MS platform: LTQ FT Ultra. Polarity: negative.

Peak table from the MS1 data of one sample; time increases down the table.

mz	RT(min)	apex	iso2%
498.916	1.00	1.2e4	-
386.940	1.08	3.9e4	-
516.837	1.12	1.6e5	-
418.895	1.12	1.6e5	-
288.937	1.12	1.2e5	13
386.879	1.12	1.1e5	-
158.979	1.12	8.7e4	14
516.898	1.12	8.2e4	-
274.957	1.12	2.7e4	-
502.858	1.12	2.6e4	-
130.984	1.12	2.0e4	-
385.880	1.12	1.8e4	-
388.877	1.12	1.6e4	-
602.882	1.12	1.3e4	-
244.904	1.12	1.1e4	-
221.020	1.12	9.8e3	-
304.909	1.12	9.5e3	-
451.066	1.12	8.6e3	-
340.947	1.12	8.3e3	-
402.857	1.15	1.4e5	-
174.956	1.15	8.7e4	-
532.815	1.15	8.7e4	-
304.914	1.15	6.4e4	-
272.899	1.15	4.2e4	-
500.800	1.15	3.2e4	-
584.825	1.15	3.1e4	-
470.905	1.15	2.6e4	-
146.961	1.15	2.2e4	-
568.848	1.15	1.9e4	-
401.858	1.15	1.9e4	-
399.858	1.15	1.2e4	-
383.880	1.15	8.1e3	-
178.978	1.18	4.3e4	-
242.944	1.18	4.1e4	-
340.887	1.18	2.3e4	-
251.018	1.18	2.0e4	-
134.988	1.18	1.3e4	-
814.289	1.18	1.2e4	-
190.929	1.18	1.2e4	-
162.983	1.18	1.0e4	-
